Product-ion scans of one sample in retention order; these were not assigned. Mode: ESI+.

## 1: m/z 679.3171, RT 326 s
strong (>30%): 337.104 365.135 366.138
medium (5-30%): 338.107 339.102 367.138 677.427
weak (<5%): 163.019 271.177 521.307

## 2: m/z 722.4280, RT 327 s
strong (>30%): 225.163 285.184 345.208 645.310 646.314
medium (5-30%): 117.070 129.071 169.103 405.227 647.307

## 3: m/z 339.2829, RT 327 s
strong (>30%): 337.104
weak (<5%): 105.033 279.082 305.210 317.670

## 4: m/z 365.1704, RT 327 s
strong (>30%): 111.991 155.104 168.110 171.098 207.099 254.916 291.077 313.252 348.253 356.191

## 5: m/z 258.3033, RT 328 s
strong (>30%): 105.034 163.075
medium (5-30%): 107.050 121.099 147.118 149.129 164.082 174.068 197.186 256.275

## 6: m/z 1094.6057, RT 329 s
strong (>30%): 131.083 171.114 207.112 257.131 417.238 739.328 859.379 957.432 979.424 1017.466

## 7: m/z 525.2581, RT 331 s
strong (>30%): 107.087 133.107 143.078 247.165 261.104 321.217 360.277 407.287 455.351 523.283

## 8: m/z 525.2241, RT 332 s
strong (>30%): 107.084 117.068 125.094 133.085 183.104 307.235 409.152 489.355 491.385 507.372

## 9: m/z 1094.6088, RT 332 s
strong (>30%): 195.119 204.091 221.139 257.134 260.154 357.218 477.264 799.357 897.401 979.409

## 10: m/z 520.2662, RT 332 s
strong (>30%): 105.034 149.060 193.086 293.102
medium (5-30%): 117.090 143.105 150.065 163.076 294.103 337.129

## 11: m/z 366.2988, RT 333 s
strong (>30%): 348.252
medium (5-30%): 114.053 158.078 170.077 191.105 249.146 305.108 323.121 341.127 349.252

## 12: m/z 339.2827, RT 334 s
strong (>30%): 337.105
medium (5-30%): 163.075 337.231
weak (<5%): 105.034 131.084 177.127 202.167 205.152 279.192 296.690

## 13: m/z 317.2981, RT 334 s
strong (>30%): 149.059
medium (5-30%): 105.032 141.126 150.063 165.126 175.146 189.169 245.226 263.235 281.246

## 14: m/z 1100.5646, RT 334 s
strong (>30%): 157.101 199.113 245.129 246.133 541.235 619.282 859.375 860.374 919.390 979.416

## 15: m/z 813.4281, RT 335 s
strong (>30%): 105.069 117.070 133.103 166.079 251.178 252.182 311.198 372.217 432.251 811.341

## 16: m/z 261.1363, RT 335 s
strong (>30%): 109.067 128.056 144.114 168.043 173.999 203.183 209.147 215.174 225.145 259.095

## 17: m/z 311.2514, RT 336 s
strong (>30%): 293.210
medium (5-30%): 121.067 127.105 247.202 275.200 276.202 277.216 294.214 295.224 296.290

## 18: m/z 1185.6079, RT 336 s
strong (>30%): 705.331 765.354 825.367 886.383 946.411 1005.433 1006.437 1065.449 1066.462 1182.542

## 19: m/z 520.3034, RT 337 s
strong (>30%): 105.034 163.074 221.117
medium (5-30%): 117.091 149.025 207.063 239.128 265.104 305.172 427.176

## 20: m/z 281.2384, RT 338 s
strong (>30%): 123.116 167.110 181.120 245.189 263.200
medium (5-30%): 107.086 125.060 135.116 153.088 264.204

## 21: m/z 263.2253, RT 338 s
strong (>30%): 261.111
medium (5-30%): 109.100 119.088 135.114 149.131 163.120 199.133 207.136 223.201 245.185

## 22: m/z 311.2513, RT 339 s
strong (>30%): 293.211
medium (5-30%): 95.088 123.116 193.140 247.206 263.204 275.200 276.205 294.214 295.223

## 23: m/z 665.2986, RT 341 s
strong (>30%): 337.106 351.118
medium (5-30%): 209.159 338.102 339.114 352.121 482.976 503.268 663.304 663.366

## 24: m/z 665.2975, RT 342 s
strong (>30%): 337.103 351.120 352.122
medium (5-30%): 309.166 338.099 353.081 353.121 365.130 458.198 583.729

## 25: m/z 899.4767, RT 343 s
strong (>30%): 91.056 119.085 145.101 171.118 207.116 277.194 337.217 397.241 539.258 540.272

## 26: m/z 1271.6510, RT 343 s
strong (>30%): 589.316 911.404 971.437 1031.443 1091.462 1092.478 1151.493 1152.489 1211.508 1212.510

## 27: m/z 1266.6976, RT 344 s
strong (>30%): 117.074 181.103 325.198 529.297 589.312 1091.483 1092.462 1151.481 1152.479 1211.510

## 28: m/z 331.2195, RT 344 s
strong (>30%): 105.032 149.060
medium (5-30%): 119.982 125.097 150.063 275.100 289.197 299.086 329.206
weak (<5%): 117.956

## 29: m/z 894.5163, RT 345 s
strong (>30%): 129.069 195.112 208.125 277.196 278.194 337.217 397.232 817.386 818.390 849.363

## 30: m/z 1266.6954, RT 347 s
strong (>30%): 194.103 273.169 409.249 529.305 709.361 1031.451 1091.467 1151.487 1211.505 1212.505

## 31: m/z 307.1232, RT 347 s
strong (>30%): 291.195
medium (5-30%): 105.031 153.089 163.075 164.082 165.089 179.103 263.198 273.185 292.199

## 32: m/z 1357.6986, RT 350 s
strong (>30%): 1117.478 1177.501 1178.498 1237.525 1238.522 1239.533 1297.552 1298.548 1354.631
medium (5-30%): 1299.551

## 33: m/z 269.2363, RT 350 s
strong (>30%): 223.205
medium (5-30%): 141.127 183.138 184.137 224.210 251.200
weak (<5%): 95.086 111.082 225.209 267.156

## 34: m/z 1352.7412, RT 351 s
strong (>30%): 259.150 615.327 675.342 735.375 1117.481 1177.498 1237.516 1238.537 1297.557 1298.550

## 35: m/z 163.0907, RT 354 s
strong (>30%): 105.033
medium (5-30%): 106.037
weak (<5%): 87.089 91.054 92.056 131.030 148.121 150.097

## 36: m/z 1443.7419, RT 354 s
strong (>30%): 1263.548 1323.570 1324.575 1383.592 1384.579 1385.551 1385.607 1386.609 1439.681 1440.643

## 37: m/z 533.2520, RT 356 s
strong (>30%): 105.034 362.128
medium (5-30%): 163.075 179.003 363.130 400.116 503.137 504.140 530.357 531.365

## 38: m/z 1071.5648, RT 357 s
strong (>30%): 91.057 449.265 651.307 711.331 713.343 771.347 891.404 951.431 1067.508 1068.512

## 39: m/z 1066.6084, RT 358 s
strong (>30%): 105.074 119.082 197.130 235.146 329.224 389.243 532.294 771.352 989.452 990.455

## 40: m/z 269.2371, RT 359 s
strong (>30%): 135.117 205.195 215.179
medium (5-30%): 93.069 109.100 121.101 123.117 149.132 206.197 233.191

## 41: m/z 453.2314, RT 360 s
strong (>30%): 141.115 147.080 165.092 189.042 277.218 278.217 389.216 416.078 445.779 451.306

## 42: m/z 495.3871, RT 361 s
strong (>30%): 431.262 433.242 486.829 487.327 487.830 489.297
medium (5-30%): 234.188 261.108 277.219 489.793

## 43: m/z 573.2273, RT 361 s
strong (>30%): 261.109 337.105 365.135
medium (5-30%): 149.067 149.095 194.086 335.216 338.110 537.332 571.155

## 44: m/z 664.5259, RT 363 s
strong (>30%): 163.110 233.188 365.134 366.137 647.439 648.464
medium (5-30%): 121.066 149.093 334.202 648.425

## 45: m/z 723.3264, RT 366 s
strong (>30%): 381.110
medium (5-30%): 365.136 382.112 383.108
weak (<5%): 163.073 379.151 380.151 381.184 427.109 721.480

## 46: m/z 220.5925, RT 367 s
strong (>30%): 105.034 163.075 191.054 197.015 209.064
medium (5-30%): 160.994 179.001 210.066 215.019 218.069

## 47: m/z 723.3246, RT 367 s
strong (>30%): 381.109 382.112
medium (5-30%): 383.111 384.113
weak (<5%): 105.036 163.069 379.149 380.157 383.175 721.473

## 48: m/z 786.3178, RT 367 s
strong (>30%): 444.095 445.097 462.106
medium (5-30%): 105.034 160.987 163.075 322.059 443.092 463.113 464.103

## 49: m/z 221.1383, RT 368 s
strong (>30%): 105.034 163.076 179.001 197.014
medium (5-30%): 106.038 160.990 164.079 209.063 215.022 216.030

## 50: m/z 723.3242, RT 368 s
strong (>30%): 381.110
medium (5-30%): 382.115 383.110
weak (<5%): 107.081 283.022 302.355 384.112 424.212

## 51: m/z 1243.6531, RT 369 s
strong (>30%): 441.282 501.299 944.437 1003.450 1064.466 1123.485 1124.498 1183.525 1184.494 1185.546

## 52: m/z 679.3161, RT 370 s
strong (>30%): 337.104 365.136
medium (5-30%): 338.109 366.140
weak (<5%): 155.080 367.142

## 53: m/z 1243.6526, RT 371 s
strong (>30%): 381.251 442.269 561.310 943.442 944.443 1003.454 1063.482 1123.478 1183.516 1240.590

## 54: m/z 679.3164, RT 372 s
strong (>30%): 337.103 365.134
medium (5-30%): 319.186 338.108 339.111 366.139 367.140
weak (<5%): 368.137 599.461 677.474

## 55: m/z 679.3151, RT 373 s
strong (>30%): 337.104 365.136 366.139
medium (5-30%): 338.107 367.141
weak (<5%): 277.152 319.191 385.157 435.236 534.820

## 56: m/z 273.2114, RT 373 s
strong (>30%): 157.098 197.132 225.128 255.174
medium (5-30%): 95.088 198.133 207.209 212.153 226.129 240.148

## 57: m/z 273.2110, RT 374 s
strong (>30%): 197.131 225.130 255.173
medium (5-30%): 183.110 189.157 212.155 215.185 226.133 240.154 256.179

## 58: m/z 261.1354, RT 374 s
strong (>30%): 118.932 167.080 203.186 239.155 245.228 255.084 259.124

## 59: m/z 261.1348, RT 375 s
strong (>30%): 105.072 121.067 123.119 239.124 245.230

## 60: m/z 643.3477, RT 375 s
strong (>30%): 365.134
medium (5-30%): 159.110 199.111 331.223 344.170 344.225 366.137 386.160 619.557 639.954

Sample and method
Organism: Homo sapiens
MS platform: maXis
Preparation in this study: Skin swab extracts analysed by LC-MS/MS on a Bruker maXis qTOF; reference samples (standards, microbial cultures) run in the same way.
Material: skin swab
Project: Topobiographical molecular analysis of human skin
